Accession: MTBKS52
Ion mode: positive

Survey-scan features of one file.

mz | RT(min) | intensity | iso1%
101.505 | 12.54 | 6.8e0 | -
128.951 | 12.55 | 2.2e1 | -
111.524 | 12.56 | 4.5e1 | -
604.595 | 12.56 | 6.1e0 | -
522.366 | 12.57 | 6.8e1 | -
141.962 | 12.57 | 5.8e1 | -
195.998 | 12.57 | 1.2e1 | -
114.971 | 12.57 | 1.3e1 | -
110.021 | 12.58 | 4.2e1 | -
140.954 | 12.58 | 2.0e1 | -
101.967 | 12.59 | 6.5e0 | -
112.514 | 12.60 | 3.1e1 | -
124.966 | 12.60 | 1.7e1 | -
102.509 | 12.60 | 5.5e0 | -
117.960 | 12.62 | 1.9e1 | -
108.018 | 12.62 | 7.1e0 | -
100.967 | 12.62 | 6.1e0 | -
109.026 | 12.62 | 5.1e0 | -
473.352 | 12.62 | 3.0e1 | -
144.986 | 12.62 | 1.3e1 | -
147.955 | 12.64 | 7.3e0 | -
469.393 | 12.64 | 6.1e0 | -
111.797 | 12.64 | 4.1e0 | -
115.966 | 12.65 | 4.1e1 | -
313.908 | 12.65 | 1.2e1 | -
138.969 | 12.65 | 1.0e1 | -
223.996 | 12.66 | 3.6e1 | -
241.895 | 12.66 | 2.6e1 | -
101.506 | 12.67 | 9.1e0 | -
143.965 | 12.68 | 5.1e1 | -
261.226 | 12.68 | 9.1e0 | -
158.006 | 12.68 | 9.1e0 | -
113.518 | 12.68 | 6.1e0 | -
495.404 | 12.68 | 4.1e0 | -
127.966 | 12.68 | 4.0e0 | -
145.960 | 12.69 | 2.0e1 | -
140.958 | 12.69 | 1.7e1 | -
117.963 | 12.69 | 1.7e1 | -
415.251 | 12.69 | 7.1e0 | -
433.252 | 12.70 | 1.1e1 | -
340.346 | 12.70 | 1.1e1 | -
158.970 | 12.73 | 5.4e1 | -
113.017 | 12.73 | 3.1e1 | -
130.967 | 12.73 | 1.7e1 | -
124.961 | 12.73 | 1.2e1 | -
169.985 | 12.73 | 9.2e0 | -
110.518 | 12.73 | 9.1e0 | -
112.516 | 12.73 | 2.8e1 | -
111.521 | 12.74 | 5.4e1 | -
113.968 | 12.74 | 4.7e1 | -
154.998 | 12.74 | 1.9e1 | -
518.361 | 12.74 | 5.1e0 | -
165.993 | 12.75 | 4.2e1 | -
153.958 | 12.75 | 9.1e0 | -
139.992 | 12.77 | 8.2e1 | -
184.989 | 12.77 | 7.0e1 | -
180.976 | 12.77 | 4.1e0 | -
158.966 | 12.78 | 4.7e1 | -
188.992 | 12.78 | 3.0e0 | -
101.968 | 12.79 | 5.1e0 | -
517.375 | 12.79 | 1.5e1 | -
245.873 | 12.80 | 8.7e0 | -
143.961 | 12.81 | 5.0e1 | -
144.980 | 12.81 | 9.1e0 | -
430.336 | 12.82 | 1.7e1 | -
125.969 | 12.82 | 1.7e1 | -
119.964 | 12.82 | 5.1e0 | -
128.949 | 12.83 | 1.4e1 | -
130.971 | 12.83 | 1.2e1 | -
114.975 | 12.83 | 9.1e0 | -
153.992 | 12.83 | 8.1e0 | -
158.969 | 12.84 | 5.2e1 | -
110.523 | 12.84 | 9.1e0 | -
183.975 | 12.84 | 8.1e0 | -
256.906 | 12.84 | 6.5e0 | -
129.053 | 12.84 | 4.7e0 | -
186.980 | 12.84 | 4.9e1 | -
142.994 | 12.84 | 2.2e1 | -
143.967 | 12.85 | 6.1e1 | -
108.962 | 12.85 | 1.2e1 | -
137.968 | 12.86 | 2.1e1 | -
260.892 | 12.88 | 6.1e0 | -
149.988 | 12.90 | 1.6e1 | -
101.504 | 12.90 | 7.7e0 | -
110.018 | 12.92 | 4.3e1 | -
253.906 | 12.92 | 6.1e0 | -
354.947 | 12.92 | 4.1e0 | -
153.969 | 12.93 | 1.8e1 | -
115.966 | 12.94 | 3.1e1 | -
138.998 | 12.95 | 7.9e0 | -
186.978 | 12.95 | 4.4e1 | -
154.980 | 12.96 | 4.8e1 | -
128.952 | 12.96 | 1.9e1 | -
102.501 | 12.96 | 4.1e0 | -
172.979 | 12.97 | 6.9e0 | -
179.016 | 12.98 | 9.0e0 | -
145.960 | 12.99 | 2.9e1 | -
112.519 | 13.00 | 2.7e1 | -
415.259 | 13.00 | 7.5e0 | -
103.956 | 13.00 | 7.1e0 | -
184.993 | 13.01 | 7.2e1 | -
101.508 | 13.01 | 1.3e1 | -
113.967 | 13.01 | 3.7e1 | -
137.969 | 13.01 | 2.2e1 | -
130.962 | 13.01 | 9.2e0 | -
141.002 | 13.02 | 4.7e1 | -
468.420 | 13.02 | 1.1e1 | -
183.968 | 13.02 | 9.9e0 | -
554.526 | 13.02 | 5.5e0 | -
390.827 | 13.03 | 4.1e0 | -
151.975 | 13.04 | 8.1e0 | -
224.988 | 13.05 | 9.1e0 | -
223.993 | 13.06 | 4.3e1 | -
100.510 | 13.08 | 6.2e1 | -
110.523 | 13.08 | 5.5e0 | -
139.993 | 13.09 | 9.6e1 | -
113.971 | 13.09 | 4.4e1 | -
125.972 | 13.09 | 2.0e1 | -
141.968 | 13.10 | 6.7e1 | -
112.521 | 13.10 | 3.6e1 | -
341.277 | 13.10 | 3.5e1 | -
144.987 | 13.10 | 1.8e1 | -
114.018 | 13.10 | 1.2e1 | -
101.014 | 13.11 | 1.0e1 | -
526.455 | 13.12 | 6.1e0 | -
113.017 | 13.13 | 3.7e1 | -
165.993 | 13.14 | 3.3e1 | -
145.964 | 13.14 | 3.0e1 | -
127.971 | 13.15 | 6.5e0 | -
108.957 | 13.16 | 1.0e1 | -
279.201 | 13.16 | 9.1e0 | -
839.474 | 13.17 | 3.0e0 | -
141.000 | 13.17 | 4.9e1 | -
100.013 | 13.17 | 2.2e1 | -
575.438 | 13.17 | 1.2e1 | -
171.993 | 13.17 | 5.1e0 | -
110.974 | 13.18 | 5.1e0 | -
491.218 | 13.19 | 8.5e0 | -
314.888 | 13.19 | 5.3e0 | -
128.958 | 13.20 | 2.3e1 | -
140.949 | 13.20 | 1.5e1 | -
151.977 | 13.21 | 1.0e1 | -
184.996 | 13.22 | 6.7e1 | -
223.991 | 13.23 | 4.5e1 | -
101.506 | 13.23 | 1.1e1 | -
563.200 | 13.23 | 5.8e0 | -
282.911 | 13.25 | 1.1e1 | -
412.396 | 13.26 | 5.1e0 | -
110.020 | 13.27 | 4.1e1 | -
105.964 | 13.28 | 3.0e0 | -
100.511 | 13.29 | 6.5e1 | -
188.008 | 13.29 | 5.9e0 | -
101.072 | 13.30 | 2.1e1 | -
149.951 | 13.30 | 3.4e0 | -
128.955 | 13.31 | 1.7e1 | -
124.970 | 13.31 | 1.0e1 | -
101.511 | 13.31 | 8.8e0 | -
151.994 | 13.31 | 8.1e0 | -
180.010 | 13.31 | 6.1e0 | -
101.016 | 13.32 | 8.1e0 | -
165.996 | 13.34 | 2.8e1 | -
144.989 | 13.35 | 2.4e1 | -
137.968 | 13.35 | 1.6e1 | -
102.038 | 13.35 | 9.1e0 | -
509.303 | 13.36 | 3.0e1 | -
101.508 | 13.37 | 1.7e1 | -
241.894 | 13.38 | 2.7e1 | -
385.289 | 13.38 | 4.5e0 | -
139.993 | 13.39 | 1.0e2 | -
113.019 | 13.39 | 3.2e1 | -
165.989 | 13.39 | 2.8e1 | -
108.019 | 13.39 | 8.1e0 | -
391.847 | 13.39 | 4.1e0 | -
302.873 | 13.39 | 3.0e0 | -
462.415 | 13.40 | 7.0e0 | -
580.580 | 13.41 | 6.1e0 | -
466.410 | 13.41 | 6.1e0 | -
464.458 | 13.41 | 6.1e0 | -
101.070 | 13.42 | 2.3e1 | -
492.487 | 13.42 | 5.1e0 | -
161.978 | 13.43 | 7.1e0 | -
143.967 | 13.44 | 6.8e1 | -
182.971 | 13.45 | 7.6e1 | -
184.990 | 13.45 | 7.3e1 | -
128.959 | 13.45 | 1.8e1 | -
487.388 | 13.45 | 1.4e1 | -
258.904 | 13.45 | 1.1e1 | -
141.961 | 13.46 | 4.7e1 | -
244.905 | 13.46 | 9.1e0 | -
108.022 | 13.47 | 1.0e1 | -
138.996 | 13.47 | 9.4e0 | -
166.999 | 13.47 | 8.1e0 | -
101.006 | 13.47 | 7.1e0 | -
614.541 | 13.47 | 7.1e0 | -
512.537 | 13.47 | 6.1e0 | -
143.963 | 13.48 | 6.1e1 | -
593.587 | 13.48 | 5.1e0 | -
184.995 | 13.49 | 8.3e1 | -
223.997 | 13.49 | 5.4e1 | -
457.252 | 13.49 | 3.6e1 | -
158.968 | 13.49 | 3.0e1 | -
154.974 | 13.50 | 4.5e1 | -
153.970 | 13.50 | 1.6e1 | -
530.175 | 13.50 | 8.3e0 | -
113.017 | 13.50 | 4.1e1 | -
102.501 | 13.50 | 4.1e0 | -
564.550 | 13.51 | 8.2e0 | -
114.011 | 13.51 | 6.7e0 | -
149.997 | 13.52 | 1.0e1 | -
149.021 | 13.52 | 5.1e0 | -
102.102 | 13.52 | 4.1e0 | -
101.072 | 13.53 | 2.3e1 | -
100.014 | 13.54 | 2.3e1 | -
143.966 | 13.55 | 6.7e1 | -
113.966 | 13.55 | 3.6e1 | -
126.978 | 13.55 | 1.5e1 | -
140.953 | 13.56 | 2.0e1 | -
108.027 | 13.56 | 6.7e0 | -
196.005 | 13.56 | 1.4e1 | -
337.282 | 13.57 | 6.9e1 | -
114.073 | 13.57 | 9.1e0 | -
566.604 | 13.57 | 6.1e0 | -
186.988 | 13.58 | 4.5e1 | -
263.241 | 13.58 | 1.7e1 | -
100.960 | 13.58 | 7.1e0 | -
139.991 | 13.59 | 1.0e2 | -
112.519 | 13.59 | 4.2e1 | -
145.958 | 13.59 | 3.0e1 | -
165.991 | 13.60 | 3.4e1 | -
443.332 | 13.60 | 1.8e1 | -
128.956 | 13.61 | 1.2e1 | -
153.974 | 13.61 | 1.3e1 | -
108.963 | 13.61 | 6.8e0 | -
417.236 | 13.63 | 2.4e1 | -
139.033 | 13.63 | 6.1e0 | -
143.968 | 13.64 | 5.9e1 | -
791.591 | 13.64 | 4.1e0 | -
101.507 | 13.65 | 1.3e1 | -
114.014 | 13.65 | 9.5e0 | -
101.010 | 13.67 | 1.2e1 | -
524.494 | 13.67 | 9.9e0 | -
258.918 | 13.67 | 9.1e0 | -
450.449 | 13.67 | 7.1e0 | -
142.002 | 13.69 | 2.4e1 | -
137.967 | 13.69 | 2.2e1 | -
111.978 | 13.69 | 7.1e0 | -
125.962 | 13.70 | 1.5e1 | -
478.444 | 13.72 | 1.2e1 | -
182.971 | 13.72 | 8.7e1 | -
184.996 | 13.72 | 7.5e1 | -
115.970 | 13.72 | 3.9e1 | -
165.992 | 13.72 | 3.2e1 | -
143.965 | 13.73 | 7.7e1 | -
552.545 | 13.73 | 1.4e1 | -
466.441 | 13.73 | 1.3e1 | -
580.565 | 13.73 | 1.1e1 | -
145.958 | 13.75 | 3.0e1 | -
101.071 | 13.75 | 2.9e1 | -
377.317 | 13.75 | 1.3e1 | -
245.883 | 13.76 | 1.7e1 | -
173.001 | 13.76 | 5.1e0 | -
100.011 | 13.77 | 2.0e1 | -
144.985 | 13.77 | 1.7e1 | -
101.011 | 13.77 | 1.3e1 | -
117.964 | 13.77 | 1.3e1 | -
125.961 | 13.77 | 1.3e1 | -
108.018 | 13.77 | 8.1e0 | -
531.389 | 13.77 | 7.9e0 | -
154.976 | 13.78 | 4.4e1 | -
102.028 | 13.78 | 1.0e1 | -
491.165 | 13.78 | 8.4e0 | -
156.991 | 13.79 | 1.9e1 | -
117.967 | 13.79 | 1.3e1 | -
108.021 | 13.79 | 1.0e1 | -
574.542 | 13.79 | 8.1e0 | -
462.407 | 13.79 | 8.1e0 | -
510.498 | 13.80 | 8.1e0 | -
114.076 | 13.80 | 8.1e0 | -
130.979 | 13.80 | 6.5e0 | -
630.575 | 13.80 | 6.1e0 | -
112.520 | 13.81 | 3.5e1 | -
438.427 | 13.81 | 1.8e1 | -
606.635 | 13.81 | 1.4e1 | -
672.663 | 13.81 | 8.4e0 | -
110.020 | 13.82 | 3.5e1 | -
482.473 | 13.82 | 1.7e1 | -
225.001 | 13.82 | 1.1e1 | -
114.085 | 13.82 | 1.0e1 | -
496.509 | 13.83 | 8.3e0 | -
560.532 | 13.83 | 1.4e1 | -
338.274 | 13.83 | 9.1e0 | -
538.494 | 13.84 | 7.1e0 | -
142.994 | 13.85 | 2.6e1 | -
284.928 | 13.85 | 2.0e1 | -
114.016 | 13.85 | 1.3e1 | -
124.966 | 13.85 | 9.1e0 | -
100.012 | 13.87 | 1.8e1 | -
456.468 | 13.87 | 7.1e0 | -
143.968 | 13.88 | 7.0e1 | -
620.636 | 13.88 | 1.2e1 | -
532.478 | 13.88 | 1.0e1 | -
109.973 | 13.88 | 4.1e0 | -
128.958 | 13.88 | 1.4e1 | -
563.543 | 13.88 | 6.1e0 | -
520.529 | 13.88 | 6.1e0 | -
113.018 | 13.89 | 4.1e1 | -
108.015 | 13.89 | 7.8e0 | -
141.001 | 13.90 | 6.8e1 | -
223.998 | 13.91 | 6.1e1 | -
154.970 | 13.91 | 3.3e1 | -
663.442 | 13.91 | 1.1e1 | -
451.426 | 13.91 | 6.1e0 | -
182.967 | 13.92 | 7.8e1 | -
167.990 | 13.92 | 1.2e1 | -
101.012 | 13.94 | 1.5e1 | -
114.018 | 13.94 | 1.3e1 | -
478.454 | 13.94 | 2.3e1 | -
440.454 | 13.94 | 1.2e1 | -
510.506 | 13.94 | 1.2e1 | -
112.520 | 13.95 | 3.5e1 | -
145.957 | 13.96 | 2.5e1 | -
144.987 | 13.96 | 2.2e1 | -
100.010 | 13.98 | 2.1e1 | -
632.644 | 13.98 | 1.0e1 | -
186.985 | 13.99 | 4.1e1 | -
172.986 | 13.99 | 6.1e0 | -
502.439 | 14.01 | 1.3e1 | -
313.903 | 14.01 | 9.1e0 | -
138.980 | 14.02 | 2.1e1 | -
102.513 | 14.02 | 5.1e0 | -
312.271 | 14.03 | 6.7e1 | -
143.963 | 14.03 | 6.7e1 | -
223.995 | 14.03 | 5.4e1 | -
112.522 | 14.03 | 3.2e1 | -
453.421 | 14.03 | 1.0e1 | -
337.292 | 14.04 | 3.4e1 | -
156.994 | 14.04 | 2.0e1 | -
447.257 | 14.05 | 7.8e1 | -
606.621 | 14.05 | 1.6e1 | -
154.966 | 14.05 | 2.3e1 | -
531.379 | 14.05 | 1.7e1 | -
139.035 | 14.05 | 5.3e0 | -
141.986 | 14.06 | 5.9e1 | -
101.965 | 14.06 | 7.4e0 | -
465.468 | 14.06 | 6.1e0 | -
182.972 | 14.07 | 9.0e1 | -
526.492 | 14.07 | 2.5e1 | -
472.477 | 14.07 | 1.0e1 | -
101.513 | 14.07 | 9.0e0 | -
468.454 | 14.09 | 1.6e1 | -
563.513 | 14.09 | 8.4e0 | -
112.964 | 14.09 | 7.1e0 | -
100.511 | 14.10 | 6.9e1 | -
580.197 | 14.10 | 1.4e1 | -
302.988 | 14.10 | 3.9e1 | -
550.538 | 14.10 | 1.9e1 | -
509.309 | 14.10 | 1.0e1 | -
141.982 | 14.11 | 5.9e1 | -
596.638 | 14.11 | 1.8e1 | -
465.276 | 14.12 | 1.0e2 | -
313.274 | 14.12 | 1.4e1 | -
483.480 | 14.12 | 1.3e1 | -
512.520 | 14.13 | 1.3e1 | -
112.519 | 14.14 | 4.2e1 | -
399.315 | 14.14 | 3.2e1 | -
650.667 | 14.15 | 1.5e1 | -
634.660 | 14.15 | 1.4e1 | -
525.521 | 14.15 | 1.0e1 | -
141.955 | 14.16 | 2.8e1 | -
290.625 | 14.16 | 2.7e1 | -
602.550 | 14.16 | 1.3e1 | -
605.571 | 14.16 | 1.3e1 | -
158.958 | 14.16 | 1.1e1 | -
100.013 | 14.17 | 1.9e1 | -
524.531 | 14.17 | 1.9e1 | -
483.283 | 14.18 | 3.7e1 | -
520.508 | 14.18 | 2.0e1 | -
602.568 | 14.18 | 1.5e1 | -
108.019 | 14.18 | 7.5e0 | -
115.966 | 14.19 | 2.6e1 | -
110.018 | 14.19 | 2.6e1 | -
465.269 | 14.20 | 9.6e1 | -
100.508 | 14.20 | 6.3e1 | -
580.578 | 14.20 | 2.4e1 | -
536.522 | 14.20 | 2.3e1 | -
521.501 | 14.20 | 1.0e1 | -
114.024 | 14.20 | 9.0e0 | -
686.134 | 14.20 | 6.1e0 | -
688.110 | 14.20 | 4.1e0 | -
452.420 | 14.21 | 2.3e1 | -
506.279 | 14.21 | 4.5e1 | -
113.017 | 14.21 | 4.1e1 | -
270.099 | 14.21 | 3.0e1 | -
510.512 | 14.21 | 1.6e1 | -
594.562 | 14.21 | 1.5e1 | -
182.970 | 14.22 | 8.4e1 | -
566.573 | 14.22 | 3.4e1 | -
138.980 | 14.22 | 2.2e1 | -
480.457 | 14.23 | 3.2e1 | -
540.201 | 14.23 | 2.2e1 | -
